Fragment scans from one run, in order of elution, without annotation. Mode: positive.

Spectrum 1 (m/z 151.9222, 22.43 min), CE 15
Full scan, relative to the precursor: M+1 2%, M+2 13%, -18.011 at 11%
| m/z | rel. int. |
|---|---|
| 132.9603 | 100 |

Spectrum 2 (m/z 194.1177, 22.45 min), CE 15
| m/z | rel. int. |
|---|---|
| 106.9545 | 15 |
| 107.0499 | 100 |
| 108.9532 | 13 |
| 118.9197 | 13 |
| 122.9690 | 15 |
| 134.8958 | 13 |
| 134.9045 | 25 |
| 135.0378 | 9 |
| 135.0421 | 17 |
| 138.9641 | 13 |
| 140.9103 | 15 |
| 143.8796 | 14 |
| 146.9133 | 9 |
| 147.1081 | 11 |
| 152.9015 | 24 |
| 157.0768 | 14 |
| 170.9941 | 9 |
| 177.0891 | 34 |
| 192.1662 | 15 |

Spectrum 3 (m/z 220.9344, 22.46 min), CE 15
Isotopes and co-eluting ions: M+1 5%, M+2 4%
| m/z | rel. int. |
|---|---|
| 104.9006 | 24 |
| 113.8899 | 30 |
| 116.9228 | 19 |
| 119.0039 | 23 |
| 120.9531 | 35 |
| 123.9490 | 27 |
| 132.9044 | 94 |
| 133.1620 | 27 |
| 133.9119 | 100 |
| 134.8939 | 20 |
| 145.9140 | 19 |
| 146.9120 | 22 |
| 146.9490 | 22 |
| 162.8316 | 35 |
| 163.9662 | 54 |
| 171.9596 | 19 |
| 175.9204 | 23 |
| 176.8774 | 27 |
| 178.0808 | 23 |
| 191.0810 | 19 |
| 196.9173 | 34 |
| 200.8835 | 24 |
| 202.0470 | 18 |
| 207.1335 | 53 |
| 218.7732 | 37 |

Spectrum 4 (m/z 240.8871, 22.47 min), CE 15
| m/z | rel. int. |
|---|---|
| 105.0719 | 16 |
| 132.9049 | 68 |
| 132.9097 | 53 |
| 133.9094 | 57 |
| 133.9144 | 27 |
| 134.9046 | 100 |
| 136.9052 | 52 |
| 140.9096 | 16 |
| 140.9575 | 26 |
| 141.9239 | 20 |
| 145.0174 | 18 |
| 145.9119 | 27 |
| 149.9073 | 30 |
| 150.9124 | 26 |
| 152.8990 | 18 |
| 154.9074 | 23 |
| 161.9237 | 27 |
| 164.9214 | 29 |
| 172.8585 | 17 |
| 172.9177 | 16 |
| 180.8653 | 16 |
| 184.8863 | 39 |
| 184.9460 | 24 |
| 184.9548 | 16 |
| 185.1352 | 26 |
| 195.9127 | 32 |
| 197.0885 | 23 |
| 222.8922 | 19 |

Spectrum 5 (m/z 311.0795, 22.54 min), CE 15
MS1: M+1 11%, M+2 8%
| m/z | rel. int. |
|---|---|
| 140.9570 | 5 |
| 144.9317 | 9 |
| 161.1135 | 6 |
| 163.8712 | 5 |
| 171.8585 | 11 |
| 178.9662 | 6 |
| 180.8692 | 10 |
| 185.8357 | 8 |
| 187.8270 | 6 |
| 189.8354 | 5 |
| 190.8503 | 5 |
| 202.8539 | 6 |
| 203.8803 | 5 |
| 204.8549 | 8 |
| 207.8398 | 7 |
| 209.8738 | 100 |
| 210.1051 | 6 |
| 210.8691 | 20 |
| 211.8731 | 17 |
| 227.8826 | 35 |
| 228.8859 | 14 |
| 233.9677 | 7 |
| 236.8692 | 6 |
| 236.8742 | 10 |
| 237.9831 | 10 |
| 250.9010 | 6 |
| 251.8961 | 13 |
| 254.8795 | 9 |

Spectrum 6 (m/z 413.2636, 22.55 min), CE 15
| m/z | rel. int. |
|---|---|
| 164.9269 | 30 |
| 180.8909 | 42 |
| 183.8386 | 34 |
| 212.8606 | 37 |
| 232.8527 | 50 |
| 249.8328 | 100 |
| 261.7708 | 32 |
| 265.8091 | 35 |
| 266.2682 | 50 |
| 267.8122 | 37 |
| 274.8339 | 40 |
| 277.8992 | 29 |
| 286.9147 | 33 |
| 294.7746 | 35 |
| 294.8281 | 37 |
| 299.8486 | 30 |
| 302.7830 | 48 |
| 303.3110 | 29 |
| 309.7874 | 29 |
| 311.7968 | 66 |
| 324.8192 | 52 |
| 333.7847 | 39 |
| 350.7615 | 40 |
| 351.8717 | 45 |
| 354.7616 | 32 |
| 362.1789 | 34 |
| 380.7629 | 37 |
| 400.9693 | 48 |

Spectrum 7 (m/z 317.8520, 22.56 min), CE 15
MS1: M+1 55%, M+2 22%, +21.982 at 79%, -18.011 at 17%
| m/z | rel. int. |
|---|---|
| 116.9298 | 62 |
| 118.9235 | 33 |
| 128.9460 | 33 |
| 150.9157 | 49 |
| 154.8710 | 33 |
| 171.8579 | 35 |
| 172.8596 | 31 |
| 172.8653 | 43 |
| 181.8062 | 32 |
| 185.8710 | 40 |
| 187.0708 | 38 |
| 188.8417 | 33 |
| 188.8620 | 100 |
| 198.8304 | 38 |
| 200.8425 | 52 |
| 202.8972 | 49 |
| 204.8973 | 35 |
| 205.8771 | 42 |
| 214.8806 | 65 |
| 220.8662 | 32 |
| 230.8525 | 49 |
| 240.8508 | 36 |
| 252.8980 | 52 |
| 259.0399 | 38 |
| 268.9240 | 66 |
| 277.2399 | 56 |
| 285.9617 | 43 |
| 288.8678 | 46 |

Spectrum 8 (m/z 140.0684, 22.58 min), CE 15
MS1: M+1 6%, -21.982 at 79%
| m/z | rel. int. |
|---|---|
| 118.5784 | 44 |
| 125.6690 | 85 |
| 125.7775 | 100 |

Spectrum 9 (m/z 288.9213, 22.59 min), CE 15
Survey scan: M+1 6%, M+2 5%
| m/z | rel. int. |
|---|---|
| 114.8797 | 29 |
| 121.8996 | 25 |
| 129.8788 | 29 |
| 129.8833 | 24 |
| 134.9814 | 37 |
| 154.8088 | 30 |
| 155.9079 | 43 |
| 157.1534 | 28 |
| 162.9117 | 27 |
| 170.9282 | 28 |
| 172.8625 | 44 |
| 188.8666 | 49 |
| 189.8763 | 59 |
| 194.8780 | 44 |
| 196.8723 | 32 |
| 202.8725 | 37 |
| 204.8549 | 25 |
| 206.9018 | 36 |
| 211.8638 | 29 |
| 212.8732 | 100 |
| 212.8804 | 24 |
| 233.9012 | 36 |
| 238.8531 | 25 |
| 251.8169 | 49 |
| 253.1988 | 28 |
| 255.8781 | 51 |
| 272.8462 | 30 |
| 286.1785 | 32 |

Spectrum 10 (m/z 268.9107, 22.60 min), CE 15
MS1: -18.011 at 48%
| m/z | rel. int. |
|---|---|
| 141.9127 | 33 |
| 144.9557 | 26 |
| 156.8920 | 55 |
| 164.8758 | 24 |
| 169.9182 | 26 |
| 171.7966 | 39 |
| 171.8599 | 65 |
| 176.8854 | 30 |
| 180.9184 | 27 |
| 183.1141 | 47 |
| 186.8676 | 32 |
| 187.8535 | 33 |
| 188.9107 | 24 |
| 189.8702 | 27 |
| 199.1509 | 28 |
| 200.8790 | 75 |
| 203.0532 | 34 |
| 204.0066 | 62 |
| 206.9006 | 41 |
| 211.1003 | 29 |
| 212.8691 | 37 |
| 217.0489 | 25 |
| 227.2841 | 30 |
| 228.8932 | 64 |
| 230.8742 | 25 |
| 230.8979 | 57 |
| 232.8754 | 100 |
| 235.8536 | 33 |

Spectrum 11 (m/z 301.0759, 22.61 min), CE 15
| m/z | rel. int. |
|---|---|
| 107.9494 | 31 |
| 111.8694 | 35 |
| 128.8717 | 23 |
| 129.8893 | 51 |
| 130.9368 | 21 |
| 136.0675 | 27 |
| 136.9003 | 37 |
| 137.0460 | 35 |
| 140.9135 | 22 |
| 144.8687 | 37 |
| 160.1153 | 20 |
| 170.8878 | 23 |
| 172.2126 | 38 |
| 172.8624 | 100 |
| 192.8840 | 30 |
| 194.8809 | 43 |
| 194.8867 | 19 |
| 204.8322 | 44 |
| 207.8774 | 49 |
| 210.8819 | 30 |
| 222.8440 | 29 |
| 224.9074 | 24 |
| 227.8856 | 21 |
| 238.8209 | 22 |
| 240.8907 | 21 |
| 245.8324 | 25 |
| 256.8878 | 23 |
| 264.8507 | 45 |

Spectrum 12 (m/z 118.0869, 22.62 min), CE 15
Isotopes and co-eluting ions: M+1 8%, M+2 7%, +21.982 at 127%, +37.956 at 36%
| m/z | rel. int. |
|---|---|
| 100.7437 | 100 |

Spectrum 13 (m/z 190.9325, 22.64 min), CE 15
| m/z | rel. int. |
|---|---|
| 104.9587 | 23 |
| 107.0479 | 20 |
| 107.0515 | 67 |
| 113.9381 | 23 |
| 122.9689 | 16 |
| 128.9671 | 14 |
| 132.1299 | 19 |
| 132.9001 | 13 |
| 132.9055 | 84 |
| 133.0788 | 12 |
| 134.8878 | 8 |
| 134.8917 | 33 |
| 135.0426 | 39 |
| 136.0500 | 18 |
| 150.9149 | 100 |
| 151.9114 | 13 |
| 152.9030 | 18 |
| 153.9025 | 17 |
| 158.8182 | 21 |
| 168.9226 | 13 |
| 170.9111 | 12 |
| 182.1669 | 31 |

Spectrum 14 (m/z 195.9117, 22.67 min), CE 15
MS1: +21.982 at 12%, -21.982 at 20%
| m/z | rel. int. |
|---|---|
| 121.0305 | 100 |
| 185.7518 | 73 |

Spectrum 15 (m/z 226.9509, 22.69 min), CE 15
| m/z | rel. int. |
|---|---|
| 132.9028 | 45 |
| 132.9072 | 14 |
| 132.9254 | 14 |
| 133.9070 | 23 |
| 140.9086 | 28 |
| 148.9081 | 23 |
| 148.9237 | 61 |
| 149.9040 | 100 |
| 149.9098 | 77 |
| 150.0383 | 17 |
| 150.9146 | 30 |
| 150.9202 | 15 |
| 151.0157 | 30 |
| 156.8879 | 16 |
| 158.8898 | 21 |
| 167.8703 | 16 |
| 167.9169 | 39 |
| 168.9237 | 15 |
| 178.9429 | 14 |
| 190.9350 | 28 |
| 192.8912 | 17 |
| 192.9810 | 18 |
| 201.1113 | 26 |

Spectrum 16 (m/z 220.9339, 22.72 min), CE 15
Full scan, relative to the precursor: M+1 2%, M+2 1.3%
| m/z | rel. int. |
|---|---|
| 105.0959 | 61 |
| 107.8608 | 54 |
| 111.8928 | 33 |
| 114.0275 | 41 |
| 117.9109 | 37 |
| 125.0084 | 65 |
| 128.0592 | 33 |
| 132.9025 | 65 |
| 133.9108 | 26 |
| 136.0207 | 26 |
| 138.9660 | 37 |
| 141.9400 | 31 |
| 145.9492 | 52 |
| 148.9073 | 100 |
| 150.9107 | 57 |
| 150.9200 | 35 |
| 151.9200 | 87 |
| 152.9018 | 80 |
| 158.9206 | 35 |
| 164.9413 | 59 |
| 165.0709 | 37 |
| 167.0883 | 52 |
| 167.9192 | 70 |
| 172.0531 | 35 |
| 174.9361 | 59 |
| 178.9055 | 54 |
| 207.0327 | 28 |

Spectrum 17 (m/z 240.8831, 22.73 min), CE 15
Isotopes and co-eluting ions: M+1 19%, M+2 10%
| m/z | rel. int. |
|---|---|
| 102.9427 | 73 |
| 117.0745 | 84 |
| 118.9096 | 63 |
| 133.9198 | 50 |
| 134.8236 | 63 |
| 136.9054 | 45 |
| 137.8968 | 46 |
| 138.9061 | 42 |
| 148.9188 | 100 |
| 149.9093 | 53 |
| 150.9117 | 68 |
| 150.9177 | 42 |
| 154.9285 | 81 |
| 156.8885 | 42 |
| 162.9040 | 58 |
| 162.9235 | 79 |
| 166.9124 | 53 |
| 167.8703 | 47 |
| 170.9125 | 53 |
| 172.8626 | 95 |
| 174.9402 | 50 |
| 196.9160 | 89 |
| 203.9199 | 50 |
| 208.9055 | 50 |
| 211.0565 | 50 |
| 214.7725 | 53 |
| 216.9433 | 66 |
| 222.0942 | 92 |

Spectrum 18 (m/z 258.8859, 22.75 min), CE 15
| m/z | rel. int. |
|---|---|
| 108.0109 | 42 |
| 113.9040 | 30 |
| 113.9080 | 46 |
| 127.8670 | 28 |
| 129.9054 | 73 |
| 135.8693 | 27 |
| 157.8984 | 90 |
| 163.9542 | 46 |
| 171.8524 | 28 |
| 173.9273 | 38 |
| 174.9474 | 41 |
| 176.8872 | 76 |
| 176.9009 | 77 |
| 178.9046 | 25 |
| 181.8482 | 37 |
| 182.9182 | 42 |
| 185.0058 | 31 |
| 190.8721 | 69 |
| 192.8761 | 86 |
| 197.9316 | 37 |
| 198.9323 | 76 |
| 200.9285 | 100 |
| 202.9099 | 55 |
| 202.9198 | 30 |
| 211.8415 | 55 |
| 218.9396 | 42 |
| 220.8854 | 39 |
| 232.1409 | 37 |

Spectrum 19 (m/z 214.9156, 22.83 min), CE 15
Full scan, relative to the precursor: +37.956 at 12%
| m/z | rel. int. |
|---|---|
| 112.9215 | 72 |
| 119.0574 | 38 |
| 121.0655 | 50 |
| 129.8914 | 38 |
| 133.9134 | 46 |
| 158.9273 | 38 |
| 177.0912 | 100 |
| 180.9048 | 52 |
| 185.0181 | 38 |

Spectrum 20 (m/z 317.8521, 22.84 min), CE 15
| m/z | rel. int. |
|---|---|
| 165.0337 | 46 |
| 176.8884 | 36 |
| 178.8959 | 100 |
| 186.8755 | 91 |
| 186.8826 | 53 |
| 200.9284 | 39 |
| 201.0091 | 35 |
| 211.8829 | 41 |
| 212.8351 | 52 |
| 218.8198 | 54 |
| 218.8261 | 37 |
| 218.8745 | 95 |
| 234.2721 | 71 |
| 234.9041 | 36 |
| 236.8231 | 55 |
| 236.8651 | 54 |
| 239.8787 | 100 |
| 239.9088 | 36 |
| 244.9005 | 39 |
| 247.8860 | 36 |
| 248.8938 | 36 |
| 253.8253 | 62 |
| 254.8812 | 61 |
| 259.8530 | 41 |
| 260.8383 | 43 |
| 260.8546 | 50 |
| 280.1142 | 50 |
| 311.0761 | 38 |

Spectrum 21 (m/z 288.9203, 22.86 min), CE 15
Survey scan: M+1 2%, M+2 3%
| m/z | rel. int. |
|---|---|
| 111.8696 | 42 |
| 116.8736 | 45 |
| 118.0426 | 68 |
| 128.8718 | 49 |
| 131.0570 | 51 |
| 134.9002 | 43 |
| 148.8574 | 100 |
| 158.9062 | 54 |
| 164.8703 | 74 |
| 170.9052 | 38 |
| 172.8589 | 97 |
| 182.9834 | 43 |
| 187.0066 | 36 |
| 188.0196 | 32 |
| 189.8454 | 32 |
| 189.8673 | 35 |
| 194.8692 | 45 |
| 198.9014 | 35 |
| 202.8979 | 49 |
| 210.8713 | 54 |
| 212.8671 | 41 |
| 228.8822 | 93 |
| 229.8745 | 48 |
| 232.8305 | 44 |
| 236.0551 | 33 |
| 244.2997 | 49 |
| 251.0171 | 88 |
| 252.9006 | 74 |

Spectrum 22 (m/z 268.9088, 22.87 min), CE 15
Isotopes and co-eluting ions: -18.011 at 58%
| m/z | rel. int. |
|---|---|
| 112.9053 | 23 |
| 127.8899 | 12 |
| 136.9034 | 18 |
| 139.0181 | 15 |
| 150.9122 | 16 |
| 150.9204 | 44 |
| 153.9019 | 20 |
| 156.8899 | 22 |
| 165.1785 | 31 |
| 168.8660 | 32 |
| 178.8909 | 20 |
| 180.9227 | 19 |
| 184.8867 | 15 |
| 187.8860 | 15 |
| 190.7923 | 19 |
| 192.8676 | 100 |
| 204.9039 | 15 |
| 205.8658 | 16 |
| 208.8872 | 56 |
| 210.8533 | 18 |
| 210.8787 | 23 |
| 211.8797 | 25 |
| 211.9062 | 23 |
| 219.9432 | 14 |
| 224.9094 | 13 |
| 227.8843 | 18 |
| 230.8924 | 14 |
| 244.2302 | 15 |

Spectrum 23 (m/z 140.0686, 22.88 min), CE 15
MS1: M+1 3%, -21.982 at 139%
| m/z | rel. int. |
|---|---|
| 128.1073 | 100 |

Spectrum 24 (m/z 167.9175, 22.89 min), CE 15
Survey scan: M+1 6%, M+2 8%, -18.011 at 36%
| m/z | rel. int. |
|---|---|
| 120.9501 | 22 |
| 122.9699 | 75 |
| 129.9039 | 100 |
| 136.9733 | 58 |
| 140.9639 | 49 |
| 151.9235 | 54 |
| 154.0786 | 23 |
| 156.9044 | 32 |

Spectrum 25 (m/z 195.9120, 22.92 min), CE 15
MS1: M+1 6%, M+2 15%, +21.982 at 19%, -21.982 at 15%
| m/z | rel. int. |
|---|---|
| 106.9548 | 34 |
| 107.0498 | 24 |
| 111.8936 | 22 |
| 120.9529 | 48 |
| 128.8964 | 51 |
| 134.9420 | 100 |
| 138.9523 | 24 |
| 138.9624 | 73 |
| 154.9124 | 28 |
| 156.9006 | 48 |
| 180.9872 | 70 |

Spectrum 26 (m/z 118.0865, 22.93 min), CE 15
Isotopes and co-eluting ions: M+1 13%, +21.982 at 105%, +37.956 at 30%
| m/z | rel. int. |
|---|---|
| 100.5366 | 100 |

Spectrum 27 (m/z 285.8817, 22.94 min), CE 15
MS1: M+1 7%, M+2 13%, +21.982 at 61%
| m/z | rel. int. |
|---|---|
| 112.9634 | 6 |
| 140.9105 | 10 |
| 141.0068 | 11 |
| 173.8600 | 7 |
| 180.8988 | 8 |
| 189.8255 | 8 |
| 194.8841 | 7 |
| 208.8875 | 6 |
| 209.8740 | 100 |
| 210.8724 | 20 |
| 210.8814 | 14 |
| 211.8606 | 8 |
| 211.8712 | 8 |
| 212.8675 | 9 |
| 217.0229 | 8 |
| 217.8575 | 9 |
| 225.8819 | 8 |
| 227.8605 | 6 |
| 227.8879 | 17 |
| 229.8729 | 11 |
| 233.8554 | 11 |
| 236.9290 | 7 |
| 240.8712 | 10 |
| 245.0841 | 11 |
| 245.8949 | 12 |
| 250.9018 | 7 |
| 256.8263 | 9 |
| 263.9049 | 15 |

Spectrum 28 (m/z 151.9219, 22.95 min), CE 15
| m/z | rel. int. |
|---|---|
| 112.0671 | 47 |
| 120.1993 | 92 |
| 128.0689 | 100 |

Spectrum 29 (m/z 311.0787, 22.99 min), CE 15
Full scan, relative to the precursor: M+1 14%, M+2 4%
| m/z | rel. int. |
|---|---|
| 136.0474 | 14 |
| 136.0541 | 16 |
| 136.0618 | 21 |
| 155.1117 | 17 |
| 169.8635 | 16 |
| 187.8296 | 32 |
| 187.8488 | 16 |
| 189.8702 | 22 |
| 189.9033 | 20 |
| 192.8725 | 28 |
| 194.8655 | 14 |
| 203.8844 | 18 |
| 204.8294 | 22 |
| 209.8713 | 100 |
| 209.8766 | 85 |
| 210.8763 | 43 |
| 210.8883 | 33 |
| 211.8688 | 28 |
| 211.8804 | 30 |
| 214.8421 | 15 |
| 219.8612 | 22 |
| 227.8803 | 23 |
| 245.0134 | 33 |
| 245.0985 | 32 |
| 250.9073 | 24 |
| 253.8739 | 15 |
| 282.9489 | 20 |
| 294.8278 | 15 |

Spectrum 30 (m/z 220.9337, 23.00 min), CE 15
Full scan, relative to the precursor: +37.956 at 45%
| m/z | rel. int. |
|---|---|
| 102.8829 | 19 |
| 111.8916 | 22 |
| 129.9072 | 25 |
| 132.9031 | 100 |
| 133.9075 | 37 |
| 133.9118 | 86 |
| 133.9178 | 37 |
| 134.0839 | 47 |
| 138.9262 | 38 |
| 140.9622 | 26 |
| 144.8659 | 29 |
| 147.9041 | 26 |
| 148.9101 | 36 |
| 150.9164 | 22 |
| 151.9235 | 36 |
| 166.9785 | 21 |
| 174.8780 | 26 |
| 174.9357 | 23 |
| 182.8117 | 41 |
| 196.0612 | 44 |
| 205.8427 | 30 |

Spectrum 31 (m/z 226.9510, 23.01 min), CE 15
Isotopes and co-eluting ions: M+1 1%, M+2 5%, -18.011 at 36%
| m/z | rel. int. |
|---|---|
| 128.8637 | 16 |
| 128.9090 | 13 |
| 130.9068 | 18 |
| 132.8999 | 14 |
| 132.9051 | 46 |
| 133.9070 | 13 |
| 133.9123 | 22 |
| 136.9175 | 14 |
| 136.9360 | 14 |
| 146.9731 | 22 |
| 148.9054 | 18 |
| 149.9075 | 100 |
| 150.8683 | 12 |
| 150.9163 | 37 |
| 166.9284 | 20 |
| 167.9161 | 11 |
| 168.8885 | 32 |
| 174.9068 | 11 |
| 175.8672 | 18 |
| 178.9116 | 14 |
| 190.9348 | 12 |
| 194.9051 | 17 |
| 204.8303 | 12 |
| 210.0827 | 19 |

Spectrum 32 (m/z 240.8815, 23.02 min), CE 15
| m/z | rel. int. |
|---|---|
| 118.0674 | 33 |
| 119.8999 | 34 |
| 133.9026 | 36 |
| 133.9120 | 39 |
| 135.8717 | 32 |
| 136.9066 | 23 |
| 138.9086 | 23 |
| 148.9223 | 25 |
| 155.9244 | 100 |
| 160.9041 | 25 |
| 160.9174 | 48 |
| 161.0315 | 33 |
| 176.9087 | 33 |
| 180.2113 | 25 |
| 183.0748 | 36 |
| 183.9349 | 30 |
| 185.8860 | 30 |
| 202.9037 | 33 |
| 207.0635 | 31 |
| 213.8906 | 54 |

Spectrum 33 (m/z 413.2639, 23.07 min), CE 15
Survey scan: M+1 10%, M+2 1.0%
| m/z | rel. int. |
|---|---|
| 216.8874 | 22 |
| 223.0773 | 40 |
| 248.7731 | 33 |
| 253.8675 | 26 |
| 255.7272 | 28 |
| 263.8820 | 26 |
| 265.8090 | 57 |
| 267.8087 | 54 |
| 277.8267 | 46 |
| 281.8286 | 46 |
| 283.0849 | 24 |
| 283.8162 | 56 |
| 287.7834 | 26 |
| 300.6720 | 100 |
| 309.7412 | 32 |
| 309.7975 | 34 |
| 311.8102 | 28 |
| 320.2823 | 34 |
| 326.8052 | 41 |
| 333.7632 | 36 |
| 335.8021 | 38 |
| 355.8008 | 35 |
| 355.8094 | 31 |
| 366.4296 | 25 |
| 368.7720 | 23 |
| 370.8103 | 25 |
| 394.7745 | 26 |
| 413.2675 | 67 |

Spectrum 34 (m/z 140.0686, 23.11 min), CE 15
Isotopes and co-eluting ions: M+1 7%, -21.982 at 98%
| m/z | rel. int. |
|---|---|
| 103.0137 | 100 |
| 135.5431 | 54 |
| 135.8201 | 70 |

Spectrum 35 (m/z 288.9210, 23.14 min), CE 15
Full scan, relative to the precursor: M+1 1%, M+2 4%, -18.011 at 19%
| m/z | rel. int. |
|---|---|
| 102.9669 | 38 |
| 116.9319 | 47 |
| 128.8723 | 65 |
| 129.8765 | 58 |
| 144.8670 | 61 |
| 145.8954 | 100 |
| 147.8774 | 97 |
| 158.8867 | 58 |
| 162.9407 | 41 |
| 172.8674 | 53 |
| 184.8847 | 41 |
| 192.8725 | 65 |
| 196.8711 | 47 |
| 210.8757 | 37 |
| 210.8851 | 38 |
| 211.8598 | 47 |
| 211.8675 | 98 |
| 211.8728 | 95 |
| 212.8681 | 86 |
| 215.8661 | 69 |
| 215.8758 | 43 |
| 227.8882 | 53 |
| 228.8871 | 53 |
| 230.0201 | 39 |
| 231.8366 | 45 |
| 240.8712 | 58 |
| 248.8463 | 38 |
| 251.8305 | 41 |

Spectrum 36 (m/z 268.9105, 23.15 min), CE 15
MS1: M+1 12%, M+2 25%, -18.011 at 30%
| m/z | rel. int. |
|---|---|
| 109.9157 | 25 |
| 112.8986 | 27 |
| 112.9027 | 28 |
| 113.1245 | 27 |
| 120.9546 | 39 |
| 135.0049 | 25 |
| 136.0601 | 30 |
| 138.9141 | 41 |
| 140.9554 | 31 |
| 145.9306 | 28 |
| 154.9427 | 28 |
| 171.8639 | 43 |
| 180.0370 | 24 |
| 180.8961 | 26 |
| 188.8597 | 25 |
| 189.8279 | 24 |
| 192.8727 | 24 |
| 194.9114 | 63 |
| 205.8565 | 47 |
| 209.8712 | 66 |
| 210.8769 | 100 |
| 212.8702 | 80 |
| 212.8846 | 53 |
| 224.9171 | 33 |
| 228.8812 | 30 |
| 228.8880 | 28 |
| 235.8540 | 68 |
| 250.8742 | 30 |

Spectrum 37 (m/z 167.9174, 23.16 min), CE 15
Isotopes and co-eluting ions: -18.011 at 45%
| m/z | rel. int. |
|---|---|
| 135.9982 | 100 |
| 138.8960 | 81 |
| 151.0520 | 85 |

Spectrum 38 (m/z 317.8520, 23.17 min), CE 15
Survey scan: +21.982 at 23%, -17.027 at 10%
| m/z | rel. int. |
|---|---|
| 115.0519 | 30 |
| 116.9322 | 100 |
| 140.9160 | 47 |
| 149.0019 | 53 |
| 174.8812 | 32 |
| 176.9117 | 30 |
| 184.0277 | 31 |
| 186.9842 | 37 |
| 193.8432 | 25 |
| 200.8479 | 29 |
| 205.8762 | 79 |
| 213.8311 | 33 |
| 213.8432 | 27 |
| 216.8335 | 63 |
| 219.0820 | 37 |
| 233.9010 | 33 |
| 234.8445 | 31 |
| 236.8584 | 36 |
| 238.8768 | 81 |
| 239.8463 | 27 |
| 244.8822 | 68 |
| 260.9041 | 39 |
| 267.0387 | 31 |
| 267.8430 | 47 |
| 268.8458 | 56 |
| 274.9261 | 37 |
| 281.1173 | 37 |
| 292.8349 | 52 |

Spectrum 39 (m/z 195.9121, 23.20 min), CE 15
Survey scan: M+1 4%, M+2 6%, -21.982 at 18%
| m/z | rel. int. |
|---|---|
| 102.8629 | 31 |
| 108.0516 | 53 |
| 117.0424 | 43 |
| 120.9491 | 38 |
| 120.9558 | 45 |
| 121.0663 | 100 |
| 122.9497 | 55 |
| 133.9146 | 92 |
| 136.0862 | 69 |
| 138.9501 | 29 |
| 165.9235 | 45 |
| 178.9818 | 29 |
| 180.0503 | 67 |

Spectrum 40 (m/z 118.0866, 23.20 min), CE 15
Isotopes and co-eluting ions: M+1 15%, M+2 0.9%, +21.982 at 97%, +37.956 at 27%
| m/z | rel. int. |
|---|---|
| 107.2511 | 100 |

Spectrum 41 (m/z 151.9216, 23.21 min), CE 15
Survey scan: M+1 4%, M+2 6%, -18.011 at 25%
| m/z | rel. int. |
|---|---|
| 116.9328 | 100 |
| 125.1697 | 84 |

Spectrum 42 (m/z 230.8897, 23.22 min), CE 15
| m/z | rel. int. |
|---|---|
| 101.0410 | 17 |
| 112.8990 | 11 |
| 116.9421 | 26 |
| 129.9126 | 14 |
| 130.0505 | 20 |
| 130.8968 | 21 |
| 130.9068 | 16 |
| 132.9034 | 64 |
| 135.1747 | 23 |
| 136.0367 | 13 |
| 140.9153 | 40 |
| 145.9123 | 16 |
| 146.9194 | 19 |
| 148.9054 | 13 |
| 149.9150 | 13 |
| 150.9135 | 100 |
| 152.8706 | 17 |
| 156.8877 | 18 |
| 168.9244 | 18 |
| 173.9394 | 26 |
| 175.9349 | 43 |
| 176.8854 | 15 |
| 190.9437 | 16 |
| 194.9114 | 18 |
| 198.9238 | 24 |
| 198.9295 | 35 |
| 216.0899 | 26 |
| 216.9454 | 16 |

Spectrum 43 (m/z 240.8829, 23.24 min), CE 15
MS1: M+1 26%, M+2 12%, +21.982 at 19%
| m/z | rel. int. |
|---|---|
| 102.1204 | 24 |
| 107.0294 | 28 |
| 116.9066 | 100 |
| 132.9048 | 25 |
| 133.9104 | 33 |
| 134.9216 | 51 |
| 136.9038 | 97 |
| 139.0877 | 41 |
| 145.0203 | 37 |
| 149.9073 | 37 |
| 150.8774 | 27 |
| 152.8792 | 46 |
| 156.9234 | 33 |
| 158.0922 | 29 |
| 165.0821 | 25 |
| 168.0856 | 35 |
| 180.9020 | 28 |
| 184.8654 | 29 |
| 189.1999 | 27 |
| 191.2458 | 30 |
| 196.9137 | 28 |
| 196.9724 | 29 |
| 201.8983 | 59 |
| 212.1154 | 96 |
| 214.1423 | 47 |
| 223.8860 | 29 |
| 225.0875 | 29 |
| 231.8199 | 30 |

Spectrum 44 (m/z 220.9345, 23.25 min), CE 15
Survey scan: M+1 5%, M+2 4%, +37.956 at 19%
| m/z | rel. int. |
|---|---|
| 107.9763 | 26 |
| 127.8850 | 34 |
| 130.8988 | 45 |
| 130.9068 | 18 |
| 132.9040 | 100 |
| 133.9095 | 18 |
| 134.0145 | 13 |
| 137.0846 | 18 |
| 138.9627 | 17 |
| 148.8948 | 19 |
| 150.9150 | 14 |
| 166.0789 | 30 |
| 185.0526 | 18 |
| 191.0012 | 18 |
| 207.2314 | 34 |
| 210.1148 | 13 |
| 214.2653 | 31 |

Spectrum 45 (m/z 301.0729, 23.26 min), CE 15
| m/z | rel. int. |
|---|---|
| 112.8984 | 36 |
| 136.0740 | 30 |
| 172.8660 | 54 |
| 173.8892 | 43 |
| 174.8740 | 39 |
| 174.8844 | 34 |
| 174.9000 | 32 |
| 176.8928 | 43 |
| 176.9146 | 32 |
| 180.8660 | 34 |
| 190.8476 | 71 |
| 192.8823 | 57 |
| 194.8718 | 38 |
| 204.8325 | 64 |
| 204.8382 | 51 |
| 209.8767 | 34 |
| 211.8695 | 46 |
| 222.9060 | 35 |
| 238.8538 | 100 |
| 239.9190 | 38 |
| 240.8577 | 35 |
| 244.8745 | 86 |
| 268.8000 | 34 |
| 268.8689 | 36 |
| 268.9011 | 38 |
| 273.9376 | 54 |
| 283.8834 | 32 |
| 284.8773 | 41 |

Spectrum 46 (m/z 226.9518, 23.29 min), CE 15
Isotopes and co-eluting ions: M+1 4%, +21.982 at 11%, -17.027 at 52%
| m/z | rel. int. |
|---|---|
| 118.9226 | 13 |
| 130.9006 | 8 |
| 132.9019 | 11 |
| 132.9073 | 13 |
| 138.9881 | 14 |
| 140.9355 | 7 |
| 148.9115 | 23 |
| 149.9055 | 100 |
| 150.9153 | 14 |
| 151.9262 | 15 |
| 154.8941 | 19 |
| 158.0974 | 7 |
| 166.9373 | 12 |
| 167.8701 | 12 |
| 167.9122 | 10 |
| 180.8793 | 21 |
| 187.8788 | 33 |
| 190.9270 | 9 |
| 196.1126 | 11 |

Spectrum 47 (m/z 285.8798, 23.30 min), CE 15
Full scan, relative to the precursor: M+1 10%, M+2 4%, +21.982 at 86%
| m/z | rel. int. |
|---|---|
| 126.8776 | 4 |
| 128.8739 | 4 |
| 132.9025 | 4 |
| 134.9414 | 6 |
| 172.8584 | 22 |
| 172.8647 | 3 |
| 174.8773 | 7 |
| 180.8626 | 5 |
| 201.8815 | 5 |
| 205.8471 | 3 |
| 208.8841 | 5 |
| 209.8731 | 100 |
| 210.8728 | 5 |
| 211.8632 | 3 |
| 211.8723 | 6 |
| 212.8719 | 11 |
| 212.8831 | 9 |
| 213.1669 | 4 |
| 216.8256 | 4 |
| 226.9048 | 8 |
| 227.0068 | 5 |
| 227.8824 | 10 |
| 228.8778 | 6 |
| 229.8740 | 4 |
| 233.0394 | 5 |
| 245.8868 | 7 |
| 267.0005 | 3 |
| 267.8430 | 4 |

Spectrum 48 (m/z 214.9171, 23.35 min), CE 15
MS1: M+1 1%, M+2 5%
| m/z | rel. int. |
|---|---|
| 112.9198 | 26 |
| 120.9536 | 24 |
| 132.0799 | 32 |
| 133.1038 | 69 |
| 136.9009 | 27 |
| 140.9142 | 64 |
| 140.9264 | 20 |
| 145.9475 | 28 |
| 150.9026 | 68 |
| 150.9167 | 39 |
| 151.8654 | 23 |
| 153.9344 | 30 |
| 155.8586 | 26 |
| 155.8793 | 100 |
| 158.9260 | 63 |
| 158.9309 | 44 |
| 173.8493 | 32 |
| 174.9109 | 26 |
| 189.1086 | 54 |
| 204.0771 | 23 |

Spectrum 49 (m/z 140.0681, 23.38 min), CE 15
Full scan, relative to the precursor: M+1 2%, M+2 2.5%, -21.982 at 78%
| m/z | rel. int. |
|---|---|
| 101.7861 | 58 |
| 118.0871 | 100 |
| 118.4548 | 90 |

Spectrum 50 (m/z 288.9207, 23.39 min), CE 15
| m/z | rel. int. |
|---|---|
| 113.0105 | 55 |
| 122.8813 | 62 |
| 127.0731 | 48 |
| 129.8816 | 38 |
| 129.9710 | 34 |
| 130.8770 | 34 |
| 133.9115 | 35 |
| 156.8891 | 67 |
| 158.9034 | 34 |
| 164.8723 | 100 |
| 172.7897 | 68 |
| 172.8599 | 52 |
| 180.8726 | 42 |
| 195.8714 | 48 |
| 196.8684 | 54 |
| 202.0988 | 44 |
| 207.8276 | 38 |
| 209.8721 | 45 |
| 210.8756 | 91 |
| 211.8747 | 45 |
| 211.9084 | 42 |
| 213.0196 | 42 |
| 226.8553 | 39 |
| 226.8718 | 35 |
| 230.9057 | 35 |
| 242.8789 | 38 |
| 245.8640 | 42 |
| 254.8954 | 58 |

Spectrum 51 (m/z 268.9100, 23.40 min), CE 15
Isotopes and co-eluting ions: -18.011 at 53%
| m/z | rel. int. |
|---|---|
| 113.9669 | 28 |
| 127.9283 | 28 |
| 132.9030 | 71 |
| 146.9040 | 31 |
| 148.9187 | 28 |
| 151.9855 | 35 |
| 156.8916 | 33 |
| 156.9098 | 27 |
| 182.9300 | 52 |
| 187.8550 | 29 |
| 190.8925 | 27 |
| 192.8642 | 28 |
| 192.8691 | 100 |
| 198.9049 | 51 |
| 210.8792 | 44 |
| 211.2546 | 31 |
| 211.8651 | 53 |
| 216.9407 | 53 |
| 224.9075 | 95 |
| 225.0517 | 31 |
| 225.8722 | 35 |
| 228.8904 | 52 |
| 233.8583 | 38 |
| 236.8587 | 34 |
| 239.8899 | 59 |
| 241.0939 | 38 |
| 248.8914 | 41 |
| 260.1107 | 38 |

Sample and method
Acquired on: Waters SYNAPT G2-S
